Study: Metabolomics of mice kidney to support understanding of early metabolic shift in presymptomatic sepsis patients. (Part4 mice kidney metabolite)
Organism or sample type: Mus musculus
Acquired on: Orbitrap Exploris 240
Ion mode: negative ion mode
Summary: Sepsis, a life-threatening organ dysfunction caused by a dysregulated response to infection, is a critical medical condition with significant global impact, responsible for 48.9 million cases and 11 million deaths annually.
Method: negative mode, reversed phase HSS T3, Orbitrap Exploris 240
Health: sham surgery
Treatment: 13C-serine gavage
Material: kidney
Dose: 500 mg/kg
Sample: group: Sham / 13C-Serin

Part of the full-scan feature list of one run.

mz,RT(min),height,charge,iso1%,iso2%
357.128,6.91,2.0e5,-,-,-
528.341,6.91,1.2e5,-,-,-
198.114,6.91,9.8e4,-,-,-
428.200,6.91,9.5e4,-,-,-
444.197,6.91,6.9e4,-,-,-
501.197,6.91,5.8e4,-,-,-
387.204,6.91,4.3e4,-,-,-
617.315,6.92,2.8e5,1,29,-
516.286,6.92,2.0e5,-,-,-
642.333,6.92,1.7e5,-,-,-
564.318,6.92,1.5e5,-,-,-
650.814,6.92,1.4e5,-,-,-
206.082,6.92,1.2e5,-,-,-
675.311,6.92,8.8e4,-,-,-
591.336,6.92,8.1e4,-,-,-
159.066,6.92,7.9e4,-,-,-
726.308,6.92,7.7e4,-,-,-
648.292,6.92,7.7e4,-,-,-
131.071,6.92,6.4e4,-,-,-
574.347,6.92,4.7e4,-,-,-
348.193,6.93,1.8e5,1,22,-
626.352,6.93,1.4e5,1,42,-
430.160,6.93,1.3e5,-,-,-
405.214,6.93,1.2e5,1,25,-
372.214,6.93,1.2e5,-,-,-
740.345,6.93,1.1e5,1,44,-
461.089,6.93,1.1e5,-,-,-
689.348,6.93,7.3e4,-,-,-
474.189,6.93,6.1e4,-,-,-
358.198,6.94,2.1e5,1,18,49
274.166,6.94,1.5e5,-,-,-
201.113,6.94,1.3e5,-,-,-
529.249,6.94,1.1e5,-,-,-
744.361,6.94,7.2e4,1,36,-
478.251,6.94,4.2e4,-,-,-
433.246,6.96,2.3e5,1,25,-
384.175,6.96,1.8e5,-,-,-
839.422,6.96,1.1e5,2,89,-
547.239,6.96,1.1e5,-,-,-
406.198,6.96,1.1e5,1,26,-
660.842,6.96,9.6e4,2,86,-
747.353,6.96,8.0e4,-,-,-
333.178,6.96,7.4e4,-,-,-
306.159,6.96,6.7e4,-,-,-
683.844,6.96,5.1e4,2,89,-
429.235,6.97,2.2e5,-,-,-
653.801,6.97,1.2e5,2,87,-
506.212,6.97,9.8e4,1,24,-
164.035,6.97,7.3e4,-,-,-
438.224,6.97,6.1e4,-,-,-
487.306,6.97,6.0e4,-,-,-
270.182,6.97,5.9e4,-,-,-
660.336,6.97,5.7e4,-,-,-
565.323,6.97,5.6e4,-,-,-
514.325,6.97,5.5e4,-,-,-
616.310,6.97,4.8e4,-,-,-
475.257,6.97,4.7e4,-,-,-
459.282,6.98,2.8e5,1,26,-
413.277,6.98,2.8e5,1,21,-
476.273,6.98,2.1e5,1,28,-
378.203,6.98,2.1e5,-,-,-
349.150,6.98,1.3e5,-,-,-
549.218,6.98,1.2e5,-,-,-
362.208,6.98,9.7e4,-,-,-
563.233,6.98,9.7e4,-,-,-
245.096,6.98,8.8e4,-,-,-
433.192,6.98,8.6e4,-,-,-
471.202,6.98,8.4e4,-,-,-
472.260,6.98,8.0e4,1,33,-
435.225,6.98,7.7e4,-,-,-
492.196,6.98,7.4e4,-,-,-
242.140,6.98,7.1e4,-,-,-
389.162,6.98,5.5e4,-,-,-
498.220,6.98,4.2e4,-,-,-
236.093,6.99,2.5e5,-,-,-
344.219,6.99,1.6e5,-,-,-
867.459,6.99,1.0e5,-,-,-
364.188,6.99,1.0e5,-,-,-
458.212,6.99,6.6e4,-,-,-
334.177,7.00,1.3e5,-,-,-
752.335,7.00,1.3e5,2,90,-
206.082,7.00,1.2e5,-,-,-
318.192,7.00,1.0e5,-,-,-
726.404,7.00,9.0e4,-,-,-
684.358,7.00,8.2e4,-,-,-
199.043,7.00,8.0e4,-,-,-
399.261,7.00,6.2e4,-,-,-
456.233,7.01,3.4e5,1,18,-
244.985,7.01,2.0e5,-,-,-
350.151,7.01,1.4e5,-,-,-
127.076,7.01,1.3e5,-,-,-
378.216,7.01,1.2e5,-,-,-
103.040,7.01,8.3e4,-,-,-
196.025,7.01,7.8e4,-,-,-
405.235,7.01,6.3e4,-,-,-
401.220,7.01,6.3e4,-,-,-
163.040,7.01,4.7e4,-,-,-
529.250,7.02,1.2e5,-,-,-
180.989,7.02,1.1e5,-,-,-
415.256,7.02,7.7e4,-,-,-
406.235,7.02,6.9e4,-,-,-
503.179,7.02,6.5e4,-,-,-
451.233,7.02,6.0e4,-,-,-
443.288,7.02,5.6e4,-,-,-
429.272,7.02,4.9e4,-,-,-
519.208,7.03,1.0e5,-,-,-
137.024,7.03,8.1e4,-,-,-
261.134,7.03,7.1e4,-,-,-
441.191,7.03,6.9e4,-,-,-
485.187,7.03,5.8e4,-,-,-
160.077,7.03,5.1e4,-,-,-
241.054,7.03,5.1e4,-,-,-
243.124,7.03,5.0e4,-,-,-
488.205,7.04,1.6e5,1,23,-
660.808,7.04,9.1e4,2,83,-
439.293,7.04,7.1e4,-,-,-
157.087,7.06,7.2e4,-,-,-
410.188,7.06,5.4e4,-,-,-
334.036,7.06,4.9e4,-,-,-
559.242,7.06,4.7e4,-,-,-
598.307,7.06,4.7e4,-,-,-
225.008,7.06,4.3e4,-,-,-
217.108,7.07,1.3e5,-,-,-
376.224,7.07,1.1e5,1,22,-
285.080,7.07,6.9e4,-,-,-
531.208,7.07,4.3e4,-,-,-
405.214,7.08,1.0e5,-,-,-
146.961,7.08,8.4e4,-,-,-
182.989,7.08,7.3e4,-,-,-
487.306,7.08,7.1e4,-,-,-
514.325,7.08,6.9e4,-,-,-
497.335,7.08,6.0e4,-,-,-
463.220,7.08,5.1e4,-,-,-
230.986,7.09,1.3e5,-,-,-
441.308,7.09,1.1e5,-,-,-
584.292,7.09,8.1e4,-,-,-
754.407,7.09,6.5e4,2,83,-
470.299,7.09,6.2e4,-,-,-
175.098,7.09,5.1e4,-,-,-
348.192,7.09,5.1e4,-,-,-
506.275,7.09,5.0e4,-,-,-
561.255,7.10,3.2e5,1,25,-
144.045,7.10,2.4e5,-,-,-
483.238,7.10,1.9e5,1,26,33
493.267,7.10,1.7e5,1,23,-
447.261,7.10,1.4e5,1,25,-
510.257,7.10,1.4e5,-,-,-
255.088,7.10,8.7e4,-,-,-
516.305,7.10,5.2e4,-,-,-
261.134,7.11,3.3e5,-,-,-
227.093,7.11,2.9e5,-,-,-
378.203,7.11,1.1e5,-,-,-
506.245,7.11,4.9e4,1,41,-
656.399,7.11,4.8e4,-,-,-
578.280,7.12,7.3e4,-,-,-
605.299,7.12,4.5e4,-,-,-
84.991,7.13,5.8e4,-,-,-
696.893,7.13,5.4e4,-,-,-
178.051,7.13,5.3e4,-,-,-
200.129,7.13,4.3e4,-,-,-
541.283,7.15,1.6e5,1,20,-
619.296,7.15,1.6e5,1,35,-
505.303,7.15,9.0e4,-,-,-
844.404,7.15,7.9e4,-,-,-
443.288,7.15,7.1e4,-,-,-
568.299,7.15,6.7e4,-,-,-
564.287,7.15,5.5e4,-,-,-
253.145,7.15,4.8e4,-,-,-
556.335,7.15,4.8e4,-,-,-
213.015,7.15,4.7e4,-,-,-
473.298,7.15,4.5e4,-,-,-
243.124,7.16,5.3e4,-,-,-
372.214,7.17,3.4e5,1,22,-
498.330,7.17,1.8e5,-,-,-
486.207,7.17,1.2e5,-,-,-
356.255,7.18,2.4e5,1,19,-
832.426,7.18,1.2e5,2,96,-
470.248,7.18,1.0e5,-,-,-
626.339,7.18,6.4e4,-,-,-
343.140,7.18,5.8e4,-,-,-
490.217,7.19,1.3e5,-,-,-
195.103,7.19,1.0e5,-,-,-
398.191,7.19,7.0e4,-,-,-
151.113,7.19,6.4e4,-,-,-
141.092,7.19,6.2e4,-,-,-
415.256,7.19,4.2e4,-,-,-
342.240,7.20,7.6e4,-,-,-
449.254,7.20,7.3e4,-,-,-
388.245,7.20,6.3e4,-,-,-
415.235,7.20,5.3e4,-,-,-
476.273,7.20,4.6e4,-,-,-
527.270,7.21,1.2e5,1,26,-
335.110,7.21,8.6e4,-,-,-
413.277,7.21,6.9e4,-,-,-
102.934,7.21,5.5e4,-,-,-
173.082,7.22,1.1e5,-,-,-
895.979,7.22,7.9e4,-,-,-
635.340,7.22,4.5e4,-,-,-
375.166,7.22,4.3e4,-,-,-
406.198,7.23,2.2e5,-,-,-
118.993,7.23,1.4e5,-,-,-
575.270,7.23,7.4e4,-,-,-
507.282,7.23,4.7e4,-,-,-
294.982,7.23,4.5e4,-,-,-
211.098,7.24,3.1e5,1,13,-
183.005,7.24,1.6e5,-,-,-
167.108,7.24,9.7e4,-,-,-
497.254,7.24,4.6e4,-,-,-
185.082,7.26,1.8e5,-,-,-
249.032,7.26,1.1e5,-,-,-
390.159,7.26,8.0e4,-,-,-
360.239,7.26,7.7e4,-,-,-
504.233,7.26,4.5e4,-,-,-
484.153,7.27,2.3e5,-,-,-
390.240,7.27,1.9e5,1,22,-
243.124,7.27,9.1e4,-,-,-
299.934,7.28,1.7e5,-,-,-
270.020,7.28,1.3e5,-,-,-
119.908,7.28,8.4e4,-,-,-
247.963,7.28,6.9e4,-,-,-
301.931,7.28,6.9e4,-,-,-
299.096,7.28,6.1e4,-,-,-
339.956,7.29,2.3e5,-,-,-
241.039,7.29,2.1e5,-,-,-
125.097,7.29,1.8e5,-,-,-
332.020,7.29,1.3e5,-,-,-
224.027,7.29,1.0e5,-,-,-
209.079,7.29,8.8e4,-,-,-
329.927,7.29,7.6e4,-,-,-
287.023,7.29,7.4e4,-,-,-
225.025,7.29,6.2e4,-,-,-
459.283,7.29,5.9e4,-,-,-
318.041,7.29,5.3e4,-,-,-
355.010,7.29,4.8e4,-,-,-
321.991,7.29,4.7e4,-,-,-
186.114,7.30,1.8e5,1,9,-
510.330,7.31,8.9e4,-,-,-
155.071,7.31,6.5e4,-,-,-
503.251,7.32,2.8e5,1,30,-
555.301,7.32,1.2e5,-,-,-
487.314,7.32,1.0e5,-,-,-
477.286,7.32,1.0e5,-,-,-
338.023,7.32,7.8e4,-,-,-
362.030,7.32,6.3e4,-,-,-
255.070,7.32,5.8e4,-,-,-
504.305,7.32,5.1e4,-,-,-
348.051,7.33,1.3e5,-,-,-
271.166,7.33,6.7e4,-,-,-
441.308,7.33,5.9e4,-,-,-
392.232,7.33,5.3e4,-,-,-
717.394,7.34,9.4e4,-,-,-
402.261,7.34,7.6e4,-,-,-
356.255,7.34,7.6e4,-,-,-
759.877,7.34,5.3e4,-,-,-
734.409,7.36,1.3e5,-,-,-
303.145,7.36,6.5e4,-,-,-
145.087,7.36,6.1e4,-,-,-
214.145,7.37,2.3e5,-,-,-
236.096,7.39,2.8e5,-,-,-
253.051,7.39,2.7e5,-,-,-
255.062,7.39,1.0e5,-,-,-
357.197,7.39,1.0e5,-,-,-
371.255,7.39,7.0e4,-,-,-
199.098,7.39,6.9e4,-,-,-
688.425,7.41,3.2e5,1,36,-
287.198,7.41,2.9e5,1,14,-
684.413,7.41,1.9e5,1,40,-
385.961,7.41,1.6e5,-,-,-
241.039,7.41,9.8e4,-,-,-
241.073,7.41,9.2e4,-,-,-
224.027,7.41,7.2e4,-,-,-
225.025,7.41,5.7e4,-,-,-
185.082,7.42,1.0e5,-,-,-
554.393,7.43,9.5e4,-,-,-
210.077,7.43,5.7e4,-,-,-
115.921,7.44,1.8e5,-,-,-
299.026,7.47,2.5e5,1,23,12
415.954,7.47,6.5e4,-,-,-
431.030,7.47,5.7e4,-,-,-
403.197,7.48,4.9e4,-,-,-
386.230,7.49,8.6e4,-,-,-
500.223,7.49,6.9e4,-,-,-
165.979,7.50,2.2e5,-,-,-
159.103,7.50,5.1e4,-,-,-
435.958,7.52,1.2e5,-,-,-
129.976,7.52,8.2e4,-,-,-
168.103,7.52,7.3e4,-,-,-
213.113,7.52,4.4e4,-,-,-
271.155,7.53,1.0e5,-,-,-
269.085,7.53,5.8e4,-,-,-
404.186,7.54,2.8e5,1,23,-
518.179,7.54,1.1e5,-,-,-
185.118,7.54,8.6e4,-,-,-
294.065,7.54,5.5e4,-,-,-
188.951,7.55,7.7e4,-,-,-
144.962,7.55,7.3e4,-,-,-
228.160,7.57,2.9e5,-,-,-
269.046,7.57,1.1e5,-,-,-
417.213,7.58,9.5e4,1,30,-
257.176,7.58,4.3e4,-,-,-
250.976,7.59,2.2e5,-,-,-
134.987,7.59,1.4e5,-,-,-
345.155,7.60,1.4e5,-,-,-
152.035,7.60,7.9e4,-,-,-
287.150,7.60,7.5e4,-,-,-
159.103,7.62,4.9e4,-,-,-
221.082,7.64,9.4e4,-,-,-
682.401,7.65,8.8e4,-,-,-
568.408,7.65,6.3e4,-,-,-
227.129,7.66,5.7e4,-,-,-
325.166,7.66,4.9e4,-,-,-
413.192,7.68,8.0e4,-,-,-
431.229,7.69,2.5e5,1,22,-
152.978,7.69,5.7e4,-,-,-
329.085,7.70,1.2e5,-,-,-
373.045,7.70,5.6e4,-,-,-
119.908,7.71,1.5e5,-,-,-
462.877,7.71,1.1e5,-,-,-
415.234,7.71,6.2e4,-,-,-
133.906,7.71,5.4e4,-,-,-
387.099,7.73,2.0e5,-,-,-
199.134,7.73,1.6e5,-,-,-
371.104,7.73,1.0e5,-,-,-
173.118,7.73,8.7e4,-,-,-
342.101,7.73,7.1e4,-,-,-
377.070,7.73,5.7e4,-,-,-
423.075,7.73,5.0e4,-,-,-
298.047,7.74,1.6e5,-,-,-
281.027,7.74,1.5e5,-,-,-
405.943,7.74,1.1e5,-,-,-
299.044,7.74,1.0e5,-,-,-
315.058,7.74,7.7e4,-,-,-
223.028,7.74,7.6e4,-,-,-
426.952,7.74,5.9e4,-,-,-
429.051,7.74,5.6e4,-,-,-
416.207,7.76,7.6e4,-,-,-
110.976,7.76,4.9e4,-,-,-
101.981,7.77,5.5e4,-,-,-
442.167,7.77,4.3e4,-,-,-
253.145,7.79,1.0e5,-,-,-
459.980,7.80,1.5e5,-,-,-
133.907,7.80,8.5e4,-,-,-
462.805,7.80,7.8e4,-,-,-
449.951,7.80,5.4e4,-,-,-
193.087,7.81,8.7e4,-,-,-
384.861,7.82,6.9e4,-,-,-
530.866,7.82,6.5e4,-,-,-
452.923,7.82,6.1e4,-,-,-
610.809,7.82,4.8e4,-,-,-
622.761,7.82,4.6e4,-,-,-
688.752,7.82,4.5e4,-,-,-
381.987,7.83,3.5e5,-,-,-
451.969,7.83,2.2e5,-,-,-
321.982,7.83,1.8e5,-,-,-
371.958,7.83,1.8e5,-,-,-
363.924,7.83,1.8e5,-,-,-
365.921,7.83,1.5e5,-,-,-
316.948,7.83,1.3e5,-,-,-
427.990,7.83,1.2e5,-,-,-
355.029,7.83,1.1e5,-,-,-
377.947,7.83,9.1e4,-,-,-
173.118,7.83,6.7e4,-,-,-
239.060,7.83,5.2e4,-,-,-
384.935,7.84,7.3e4,-,-,-
544.819,7.84,4.4e4,-,-,-
396.891,7.85,9.8e4,-,-,-
462.888,7.85,6.1e4,-,-,-
355.158,7.85,5.0e4,-,-,-
346.863,7.85,4.7e4,-,-,-
229.145,7.86,1.0e5,-,-,-
358.841,7.87,5.2e4,-,-,-
257.919,7.90,5.0e4,-,-,-
315.181,7.91,8.7e4,-,-,-
326.188,7.91,4.8e4,-,-,-
420.250,7.92,1.3e5,-,-,-
397.138,7.93,7.4e4,-,-,-
129.976,7.94,1.1e5,-,-,-
362.941,7.94,6.4e4,-,-,-
598.854,7.94,4.8e4,-,-,-
428.070,7.97,2.2e5,1,18,28
438.098,7.97,1.6e5,-,-,-
418.041,7.97,1.3e5,-,-,-
239.067,7.97,9.3e4,-,-,-
407.169,7.97,8.2e4,-,-,-
420.038,7.97,7.1e4,-,-,-
608.809,7.98,9.6e4,-,-,-
180.067,7.98,6.5e4,-,-,-
406.846,7.98,6.2e4,-,-,-
476.831,7.98,5.7e4,-,-,-
275.906,7.98,4.9e4,-,-,-
435.206,7.99,9.7e4,-,-,-
523.774,8.01,5.3e4,-,-,-
195.874,8.01,4.9e4,-,-,-
195.139,8.02,9.2e4,-,-,-
239.129,8.03,2.5e5,-,-,-
331.249,8.03,2.4e5,-,-,-
473.996,8.03,1.3e5,1,37,-
724.702,8.03,5.1e4,-,-,-
471.837,8.04,6.3e4,-,-,-
463.967,8.04,5.3e4,-,-,-
